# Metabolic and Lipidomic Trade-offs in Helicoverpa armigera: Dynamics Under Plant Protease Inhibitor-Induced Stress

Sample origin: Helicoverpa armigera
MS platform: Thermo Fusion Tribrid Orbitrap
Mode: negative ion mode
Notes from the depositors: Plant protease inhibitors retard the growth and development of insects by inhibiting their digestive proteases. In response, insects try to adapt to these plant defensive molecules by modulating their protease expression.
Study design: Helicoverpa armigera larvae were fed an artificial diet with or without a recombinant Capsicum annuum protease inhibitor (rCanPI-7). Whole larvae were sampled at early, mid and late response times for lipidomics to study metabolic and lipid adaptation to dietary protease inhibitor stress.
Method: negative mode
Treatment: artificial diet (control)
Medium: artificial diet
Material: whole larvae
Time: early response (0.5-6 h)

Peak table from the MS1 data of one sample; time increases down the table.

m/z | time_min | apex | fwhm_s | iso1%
830.1743 | 1.87 | 9.8e3 | 20 | -
504.2735 | 1.90 | 6.5e4 | 14 | 28
746.2131 | 1.90 | 5.9e4 | 27 | 30
491.2347 | 1.90 | 4.0e4 | 12 | 19
672.2086 | 1.90 | 3.8e4 | 27 | 34
462.2630 | 1.90 | 3.5e4 | 16 | -
493.2575 | 1.90 | 3.4e4 | 34 | 18
575.2604 | 1.90 | 3.2e4 | 18 | 24
814.2005 | 1.90 | 2.9e4 | 29 | 29
740.1961 | 1.90 | 2.8e4 | 27 | 31
407.2568 | 1.90 | 2.5e4 | 26 | 32
600.2084 | 1.90 | 2.5e4 | 29 | 31
694.1995 | 1.90 | 2.2e4 | 27 | 42
808.1836 | 1.90 | 2.1e4 | 27 | 39
559.2250 | 1.90 | 2.0e4 | 24 | -
433.2807 | 1.90 | 1.7e4 | 18 | -
762.1875 | 1.90 | 1.4e4 | 27 | -
852.5131 | 1.90 | 1.3e4 | 7 | -
920.4992 | 1.90 | 1.1e4 | 7 | -
627.2139 | 1.90 | 1.0e4 | 27 | -
397.2709 | 1.90 | 9.6e3 | 7 | -
662.2105 | 1.90 | 9.6e3 | 33 | -
834.2657 | 1.90 | 9.0e3 | 26 | -
711.2356 | 1.90 | 8.9e3 | 7 | -
950.1750 | 1.90 | 8.8e3 | 16 | -
876.1707 | 1.90 | 8.5e3 | 14 | -
605.2457 | 1.90 | 8.3e3 | 16 | -
417.2859 | 1.93 | 5.9e4 | 27 | 25
402.2414 | 1.93 | 3.2e4 | 16 | 20
562.2810 | 1.93 | 2.5e4 | 16 | -
602.3101 | 1.93 | 2.0e4 | 16 | 35
882.1879 | 1.93 | 1.8e4 | 14 | -
668.1967 | 1.93 | 1.6e4 | 31 | -
643.2482 | 1.93 | 1.5e4 | 12 | -
890.5408 | 1.93 | 1.3e4 | 38 | -
736.1841 | 1.93 | 1.3e4 | 20 | -
621.1950 | 1.93 | 1.1e4 | 24 | -
485.2792 | 1.93 | 9.5e3 | 11 | -
533.2256 | 1.93 | 8.4e3 | 18 | -
393.2759 | 1.96 | 5.1e4 | 12 | 22
435.2478 | 1.96 | 2.4e4 | 12 | -
578.2267 | 1.96 | 1.8e4 | 33 | -
465.3230 | 1.96 | 1.6e4 | 39 | -
743.4956 | 1.96 | 9.2e3 | 18 | -
503.2355 | 1.96 | 8.9e3 | 9 | -
378.1502 | 1.99 | 4.4e4 | 14 | -
271.2279 | 1.99 | 4.1e4 | 21 | -
341.2696 | 1.99 | 3.7e4 | 16 | 21
674.2902 | 1.99 | 2.8e4 | 14 | 34
621.3047 | 1.99 | 2.7e4 | 20 | 33
664.0656 | 1.99 | 1.7e4 | 16 | -
295.2364 | 1.99 | 1.6e4 | 16 | -
380.2053 | 1.99 | 9.1e3 | 11 | -
395.1533 | 2.01 | 3.8e4 | 14 | 24
591.4633 | 2.01 | 3.7e4 | 9 | 41
331.2043 | 2.01 | 2.5e4 | 14 | -
548.2996 | 2.01 | 1.8e4 | 23 | 41
620.3207 | 2.01 | 1.5e4 | 16 | -
742.2777 | 2.01 | 1.4e4 | 12 | -
860.4677 | 2.01 | 1.3e4 | 11 | 63
447.1768 | 2.01 | 1.3e4 | 12 | -
549.2839 | 2.01 | 1.3e4 | 11 | -
528.2859 | 2.01 | 1.0e4 | 11 | -
361.1664 | 2.01 | 9.1e3 | 16 | -
430.1217 | 2.01 | 9.1e3 | 11 | -
364.2493 | 2.01 | 8.7e3 | 11 | -
928.4546 | 2.01 | 8.7e3 | 12 | 55
394.1451 | 2.04 | 5.3e4 | 14 | -
440.1506 | 2.04 | 4.2e4 | 14 | 28
499.1900 | 2.04 | 3.4e4 | 12 | 20
561.1607 | 2.04 | 2.1e4 | 12 | -
425.1858 | 2.04 | 1.8e4 | 11 | -
379.1891 | 2.04 | 1.6e4 | 11 | -
493.1733 | 2.04 | 1.5e4 | 14 | -
613.4450 | 2.04 | 1.4e4 | 9 | -
635.1651 | 2.04 | 1.4e4 | 12 | -
629.1482 | 2.04 | 1.3e4 | 11 | -
421.1739 | 2.04 | 1.3e4 | 12 | -
379.2099 | 2.04 | 1.2e4 | 12 | -
350.1552 | 2.04 | 1.1e4 | 16 | -
515.2894 | 2.04 | 1.0e4 | 12 | -
333.2015 | 2.04 | 1.0e4 | 22 | -
353.1865 | 2.04 | 9.6e3 | 11 | -
254.9262 | 2.04 | 9.1e3 | 12 | -
838.4851 | 2.04 | 9.0e3 | 11 | 66
341.1088 | 2.04 | 9.0e3 | 27 | -
638.3313 | 2.07 | 4.0e4 | 16 | 29
639.2763 | 2.07 | 3.7e4 | 12 | 30
567.1775 | 2.07 | 2.3e4 | 12 | 25
424.1556 | 2.07 | 1.4e4 | 14 | -
442.8938 | 2.07 | 1.0e4 | 14 | -
295.2406 | 2.07 | 9.9e3 | 11 | -
703.1526 | 2.07 | 9.7e3 | 11 | -
589.4475 | 2.07 | 9.3e3 | 9 | -
329.1887 | 2.07 | 9.2e3 | 11 | -
316.9477 | 2.10 | 6.1e4 | 18 | -
452.9226 | 2.10 | 4.4e4 | 16 | -
378.9183 | 2.10 | 4.0e4 | 18 | -
449.2633 | 2.10 | 3.8e4 | 11 | -
248.9604 | 2.10 | 3.8e4 | 16 | -
438.1350 | 2.10 | 3.5e4 | 12 | -
310.9309 | 2.10 | 2.6e4 | 20 | -
514.8934 | 2.10 | 2.5e4 | 14 | -
393.1374 | 2.10 | 2.3e4 | 12 | -
582.8807 | 2.10 | 1.9e4 | 14 | -
422.1403 | 2.10 | 1.8e4 | 14 | -
242.9434 | 2.10 | 1.8e4 | 18 | -
381.2647 | 2.10 | 1.7e4 | 16 | -
586.2377 | 2.10 | 1.7e4 | 12 | 27
707.2642 | 2.10 | 1.7e4 | 14 | -
723.3809 | 2.10 | 1.6e4 | 11 | -
341.2331 | 2.10 | 1.6e4 | 20 | -
597.1339 | 2.10 | 1.4e4 | 9 | -
546.2838 | 2.10 | 1.3e4 | 16 | -
306.9189 | 2.10 | 1.3e4 | 14 | -
400.9092 | 2.10 | 1.2e4 | 18 | -
468.8967 | 2.10 | 1.2e4 | 16 | -
416.2917 | 2.10 | 1.0e4 | 11 | -
410.1618 | 2.10 | 9.3e3 | 7 | -
510.8812 | 2.10 | 9.0e3 | 12 | -
332.9217 | 2.10 | 8.7e3 | 16 | -
888.5244 | 2.10 | 8.6e3 | 11 | -
383.1427 | 2.10 | 8.5e3 | 9 | -
384.9351 | 2.13 | 5.9e4 | 14 | -
529.2806 | 2.13 | 4.3e4 | 11 | 39
501.2235 | 2.13 | 3.6e4 | 9 | -
461.1590 | 2.13 | 3.4e4 | 12 | 29
446.9058 | 2.13 | 3.3e4 | 18 | -
520.9097 | 2.13 | 2.9e4 | 14 | -
406.2353 | 2.13 | 2.4e4 | 14 | -
529.1464 | 2.13 | 2.3e4 | 9 | -
588.8977 | 2.13 | 1.9e4 | 11 | -
517.2507 | 2.13 | 1.8e4 | 11 | -
362.9409 | 2.13 | 1.5e4 | 18 | -
462.8791 | 2.13 | 1.4e4 | 16 | -
445.2599 | 2.13 | 1.3e4 | 38 | -
260.8737 | 2.13 | 1.2e4 | 21 | -
374.9063 | 2.13 | 1.1e4 | 14 | -
536.8841 | 2.13 | 1.1e4 | 12 | -
530.8668 | 2.13 | 1.1e4 | 18 | -
326.9033 | 2.13 | 1.1e4 | 18 | -
322.9137 | 2.13 | 1.1e4 | 16 | -
440.8889 | 2.13 | 1.1e4 | 12 | -
585.2381 | 2.13 | 9.4e3 | 7 | -
650.8683 | 2.13 | 8.7e3 | 12 | -
608.3210 | 2.16 | 6.5e4 | 14 | 30
588.3309 | 2.16 | 1.7e4 | 12 | -
314.2339 | 2.16 | 1.4e4 | 11 | -
622.2902 | 2.19 | 4.6e4 | 7 | 36
578.3105 | 2.19 | 3.8e4 | 18 | 35
762.2770 | 2.19 | 3.6e4 | 5 | -
716.2805 | 2.19 | 2.5e4 | 5 | -
500.2787 | 2.19 | 2.1e4 | 14 | -
993.5977 | 2.19 | 1.2e4 | 16 | 94
535.3044 | 2.19 | 9.8e3 | 20 | -
694.2905 | 2.22 | 7.8e4 | 27 | 29
648.2939 | 2.22 | 4.8e4 | 16 | 32
814.5622 | 2.22 | 4.7e4 | 9 | 50
564.2884 | 2.22 | 4.6e4 | 11 | -
844.5178 | 2.22 | 4.6e4 | 7 | 49
564.3817 | 2.22 | 3.8e4 | 16 | -
616.3044 | 2.22 | 2.5e4 | 16 | -
568.3227 | 2.22 | 2.3e4 | 7 | -
608.3572 | 2.22 | 2.3e4 | 12 | -
710.2623 | 2.22 | 1.7e4 | 34 | -
1141.6238 | 2.22 | 1.7e4 | 7 | -
900.6106 | 2.22 | 1.6e4 | 9 | -
438.2627 | 2.22 | 1.4e4 | 23 | -
709.2544 | 2.22 | 1.1e4 | 19 | -
592.3264 | 2.22 | 1.0e4 | 18 | -
1167.6267 | 2.22 | 9.4e3 | 10 | -
423.2751 | 2.22 | 8.6e3 | 18 | -
1039.6035 | 2.25 | 2.6e4 | 14 | 56
594.3431 | 2.25 | 2.3e4 | 12 | -
564.4039 | 2.25 | 2.2e4 | 9 | -
802.4723 | 2.25 | 1.8e4 | 14 | 46
952.5716 | 2.25 | 1.7e4 | 12 | -
616.2926 | 2.25 | 1.5e4 | 30 | -
564.4243 | 2.25 | 1.4e4 | 19 | -
997.5584 | 2.25 | 1.1e4 | 21 | 67
564.2521 | 2.25 | 1.1e4 | 18 | -
477.2990 | 2.28 | 6.6e4 | 9 | -
1116.6397 | 2.28 | 6.6e4 | 12 | 50
602.3217 | 2.28 | 3.4e4 | 12 | 18
678.3108 | 2.28 | 2.6e4 | 18 | -
1125.5719 | 2.28 | 1.9e4 | 28 | 41
599.3231 | 2.28 | 1.9e4 | 9 | -
560.2416 | 2.28 | 1.9e4 | 7 | -
572.3113 | 2.28 | 1.8e4 | 7 | -
1073.6371 | 2.28 | 1.8e4 | 12 | 57
858.5645 | 2.28 | 1.6e4 | 12 | 81
677.3908 | 2.28 | 1.6e4 | 12 | -
622.2087 | 2.28 | 1.6e4 | 30 | -
613.3399 | 2.28 | 1.5e4 | 14 | 52
1114.6232 | 2.28 | 1.2e4 | 10 | -
910.5241 | 2.28 | 1.2e4 | 14 | -
575.1958 | 2.28 | 1.1e4 | 10 | -
574.2445 | 2.28 | 1.0e4 | 21 | -
1076.5987 | 2.28 | 1.0e4 | 5 | -
606.3422 | 2.28 | 9.7e3 | 21 | -
635.3269 | 2.28 | 9.4e3 | 10 | -
565.3569 | 2.31 | 6.9e4 | 16 | -
476.3123 | 2.31 | 5.1e4 | 21 | -
1074.5928 | 2.31 | 3.4e4 | 18 | -
560.3743 | 2.31 | 3.0e4 | 14 | -
565.3634 | 2.31 | 2.9e4 | 21 | -
479.3827 | 2.31 | 2.4e4 | 14 | -
476.3233 | 2.31 | 2.3e4 | 10 | -
473.2088 | 2.31 | 2.2e4 | 14 | -
631.3494 | 2.31 | 2.1e4 | 14 | 35
564.3973 | 2.31 | 1.6e4 | 16 | -
649.3248 | 2.31 | 1.1e4 | 11 | -
561.3594 | 2.31 | 9.8e3 | 10 | -
576.2042 | 2.34 | 2.3e4 | 34 | -
770.4646 | 2.34 | 1.8e4 | 16 | 34
564.2716 | 2.34 | 1.7e4 | 10 | -
476.2321 | 2.34 | 1.7e4 | 9 | 48
476.3614 | 2.34 | 1.3e4 | 12 | -
564.4379 | 2.34 | 1.3e4 | 12 | -
476.3417 | 2.34 | 1.2e4 | 14 | -
621.2015 | 2.34 | 1.1e4 | 28 | -
999.5727 | 2.37 | 6.0e4 | 19 | 64
976.5522 | 2.37 | 4.3e4 | 28 | -
476.3179 | 2.37 | 3.8e4 | 18 | -
476.2375 | 2.37 | 3.5e4 | 11 | -
564.2780 | 2.37 | 3.2e4 | 14 | -
816.5782 | 2.37 | 1.7e4 | 30 | 43
522.3078 | 2.37 | 1.4e4 | 30 | -
590.2597 | 2.37 | 1.1e4 | 39 | -
846.5649 | 2.40 | 1.5e4 | 14 | 34
476.2262 | 2.40 | 1.3e4 | 23 | -
426.2695 | 2.43 | 1.4e4 | 14 | 34
781.5206 | 2.43 | 1.3e4 | 12 | -
733.4863 | 2.43 | 1.2e4 | 11 | 49
519.3199 | 2.46 | 7.7e4 | 14 | 29
507.2174 | 2.46 | 5.0e4 | 12 | 28
468.3354 | 2.46 | 3.7e4 | 16 | 34
567.2726 | 2.46 | 3.7e4 | 12 | 32
962.5716 | 2.46 | 2.9e4 | 16 | 72
1004.6184 | 2.46 | 2.6e4 | 19 | 60
492.3087 | 2.46 | 2.3e4 | 12 | 41
533.3369 | 2.46 | 2.3e4 | 14 | 31
930.5856 | 2.46 | 2.1e4 | 18 | 66
977.5559 | 2.46 | 1.3e4 | 25 | -
594.2280 | 2.46 | 1.2e4 | 9 | -
407.3225 | 2.46 | 1.1e4 | 9 | -
543.3296 | 2.46 | 1.0e4 | 11 | -
701.4774 | 2.46 | 1.0e4 | 9 | -
505.2710 | 2.46 | 9.5e3 | 20 | -
818.3979 | 2.46 | 8.7e3 | 12 | -
906.5617 | 2.49 | 6.5e4 | 18 | 54
783.5362 | 2.49 | 5.9e4 | 14 | 54
994.6148 | 2.49 | 4.8e4 | 14 | -
408.3065 | 2.49 | 2.3e4 | 14 | -
837.5746 | 2.49 | 2.1e4 | 16 | 40
409.7445 | 2.49 | 1.5e4 | 14 | -
536.2201 | 2.49 | 1.3e4 | 12 | -
779.4685 | 2.49 | 1.3e4 | 18 | 43
505.2598 | 2.49 | 1.1e4 | 21 | -
393.2765 | 2.49 | 9.2e3 | 18 | -
984.5528 | 2.49 | 8.9e3 | 23 | -
975.5488 | 2.52 | 7.9e4 | 28 | -
1131.5883 | 2.52 | 5.2e4 | 34 | 60
552.2170 | 2.52 | 4.1e4 | 14 | 28
485.2602 | 2.52 | 3.8e4 | 14 | -
535.3055 | 2.52 | 3.2e4 | 20 | 27
974.5490 | 2.52 | 2.5e4 | 20 | -
469.2501 | 2.52 | 1.6e4 | 16 | -
404.8628 | 2.52 | 1.3e4 | 11 | -
1193.5592 | 2.52 | 1.1e4 | 21 | 59
477.2653 | 2.55 | 8.0e4 | 9 | -
485.2625 | 2.55 | 5.6e4 | 21 | -
407.2727 | 2.55 | 4.1e4 | 16 | -
566.3148 | 2.55 | 2.5e4 | 30 | 33
1062.6019 | 2.55 | 2.4e4 | 18 | -
564.2854 | 2.55 | 1.6e4 | 7 | -
465.2500 | 2.55 | 1.3e4 | 32 | -
599.3606 | 2.55 | 1.3e4 | 23 | -
491.2542 | 2.55 | 1.1e4 | 23 | -
1130.5876 | 2.55 | 9.4e3 | 25 | -
1022.5568 | 2.55 | 8.7e3 | 23 | -
397.2962 | 2.55 | 8.6e3 | 53 | -
543.2667 | 2.58 | 6.5e4 | 28 | -
606.2371 | 2.58 | 5.6e4 | 41 | 29
623.3212 | 2.58 | 4.8e4 | 28 | 31
464.2793 | 2.58 | 3.8e4 | 20 | -
483.2735 | 2.58 | 2.5e4 | 28 | -
537.2515 | 2.58 | 2.2e4 | 21 | -
1199.5752 | 2.58 | 1.7e4 | 21 | -
1043.5358 | 2.61 | 2.8e4 | 25 | 71
628.2283 | 2.61 | 1.9e4 | 25 | 34
337.2058 | 2.61 | 1.9e4 | 21 | -
284.2234 | 2.61 | 1.5e4 | 16 | -
1133.5941 | 2.61 | 1.4e4 | 27 | -
1042.5368 | 2.61 | 1.1e4 | 16 | -
605.2382 | 2.61 | 1.1e4 | 28 | -
492.2692 | 2.61 | 1.1e4 | 23 | -
343.2854 | 2.64 | 3.9e4 | 16 | 21
560.2432 | 2.64 | 2.4e4 | 34 | -
585.3052 | 2.64 | 1.8e4 | 30 | -
574.2559 | 2.64 | 1.6e4 | 28 | -
763.2806 | 2.64 | 1.5e4 | 18 | -
620.3381 | 2.64 | 1.4e4 | 30 | -
504.2727 | 2.64 | 1.4e4 | 18 | -
605.3358 | 2.64 | 1.4e4 | 34 | -
268.7790 | 2.64 | 1.3e4 | 49 | -
536.2993 | 2.64 | 1.1e4 | 25 | -
831.2672 | 2.64 | 9.6e3 | 19 | -
1110.5212 | 2.64 | 9.3e3 | 12 | -
674.2244 | 2.66 | 3.5e4 | 27 | 33
417.2856 | 2.66 | 2.2e4 | 18 | 27
857.5716 | 2.66 | 2.0e4 | 14 | 45
590.2722 | 2.66 | 1.6e4 | 32 | -
1111.5226 | 2.66 | 1.5e4 | 23 | -
536.2349 | 2.66 | 1.1e4 | 28 | -
534.2370 | 2.69 | 3.3e4 | 30 | -
611.2542 | 2.69 | 3.2e4 | 28 | -
612.3290 | 2.69 | 2.9e4 | 19 | -
665.2933 | 2.69 | 2.5e4 | 35 | 52
341.1957 | 2.69 | 2.2e4 | 23 | -
590.3164 | 2.69 | 1.7e4 | 35 | 45
506.2891 | 2.69 | 1.5e4 | 12 | -
878.1862 | 2.69 | 1.4e4 | 23 | -
561.2573 | 2.69 | 1.4e4 | 23 | -
1021.5534 | 2.69 | 1.4e4 | 27 | -
442.1667 | 2.69 | 1.2e4 | 16 | -
465.2815 | 2.69 | 1.1e4 | 23 | -
416.3385 | 2.69 | 1.1e4 | 12 | -
381.3012 | 2.69 | 9.6e3 | 32 | -
548.3006 | 2.69 | 9.2e3 | 14 | -
701.3099 | 2.72 | 5.5e4 | 28 | -
611.3262 | 2.72 | 3.8e4 | 35 | -
622.3422 | 2.72 | 3.3e4 | 37 | 43
742.2119 | 2.72 | 2.6e4 | 23 | 37
609.3303 | 2.72 | 2.1e4 | 27 | -
407.2580 | 2.72 | 2.0e4 | 19 | -
898.2512 | 2.72 | 1.5e4 | 21 | -
758.2645 | 2.72 | 1.5e4 | 18 | -
433.2182 | 2.72 | 1.3e4 | 14 | -
596.2385 | 2.72 | 1.2e4 | 21 | -
658.2469 | 2.72 | 1.0e4 | 39 | -
533.2374 | 2.72 | 8.7e3 | 25 | -
686.3953 | 2.72 | 8.6e3 | 32 | -
852.2552 | 2.72 | 8.5e3 | 21 | -
768.2936 | 2.75 | 7.4e4 | 25 | 31
590.3468 | 2.75 | 2.7e4 | 21 | -
602.2245 | 2.75 | 2.3e4 | 25 | 32
904.2683 | 2.75 | 2.2e4 | 21 | -
690.2772 | 2.75 | 2.0e4 | 23 | 35
830.2642 | 2.75 | 2.0e4 | 23 | -
365.2310 | 2.75 | 1.9e4 | 28 | 33
453.3228 | 2.75 | 1.4e4 | 27 | -
404.2571 | 2.75 | 1.3e4 | 18 | -
972.2555 | 2.75 | 1.2e4 | 19 | -
966.2384 | 2.75 | 1.2e4 | 16 | -
419.3018 | 2.75 | 1.1e4 | 34 | -
542.2514 | 2.75 | 1.1e4 | 25 | -
577.2754 | 2.75 | 9.4e3 | 18 | -
985.5584 | 2.75 | 8.5e3 | 30 | -
553.2703 | 2.78 | 7.4e4 | 27 | 36
395.2914 | 2.78 | 6.2e4 | 16 | 24
748.2284 | 2.78 | 5.3e4 | 23 | 28
604.3314 | 2.78 | 4.0e4 | 32 | -
836.2807 | 2.78 | 3.5e4 | 21 | 39
520.3041 | 2.78 | 2.9e4 | 18 | 34
679.2420 | 2.78 | 2.0e4 | 23 | -
670.2122 | 2.78 | 2.0e4 | 18 | -
733.4172 | 2.78 | 1.8e4 | 18 | 45
884.2033 | 2.78 | 1.7e4 | 21 | -
738.1997 | 2.78 | 1.5e4 | 19 | -
658.3271 | 2.78 | 1.4e4 | 30 | -
784.2680 | 2.78 | 1.0e4 | 23 | -
764.2025 | 2.78 | 8.8e3 | 19 | -
477.3017 | 2.78 | 8.5e3 | 9 | -
816.2161 | 2.81 | 2.9e4 | 19 | 33
810.1993 | 2.81 | 2.1e4 | 21 | 29
621.2573 | 2.81 | 2.0e4 | 21 | 41
696.2151 | 2.81 | 1.6e4 | 21 | -
733.2803 | 2.81 | 1.0e4 | 25 | -
653.3014 | 2.81 | 1.0e4 | 18 | -
475.1760 | 2.81 | 1.0e4 | 19 | -
747.2295 | 2.81 | 9.5e3 | 21 | -
826.2522 | 2.81 | 9.2e3 | 19 | -
582.3184 | 2.84 | 3.8e4 | 32 | -
407.1876 | 2.84 | 2.9e4 | 16 | 17
551.2989 | 2.84 | 2.2e4 | 12 | 36
629.3149 | 2.84 | 2.2e4 | 14 | 40
396.1612 | 2.84 | 1.5e4 | 18 | -
946.1735 | 2.84 | 1.3e4 | 16 | -
689.2452 | 2.84 | 1.2e4 | 16 | -
952.1901 | 2.84 | 9.9e3 | 14 | -
570.2594 | 2.84 | 8.8e3 | 16 | -
294.9533 | 2.84 | 8.6e3 | 32 | -
440.1508 | 2.87 | 4.0e4 | 20 | 26
812.5602 | 2.87 | 3.8e4 | 9 | 47
395.1530 | 2.87 | 2.5e4 | 20 | -
381.2316 | 2.87 | 1.9e4 | 20 | -
502.2943 | 2.87 | 1.2e4 | 21 | -
535.2472 | 2.87 | 9.3e3 | 14 | -
362.2466 | 2.90 | 6.5e4 | 16 | 23
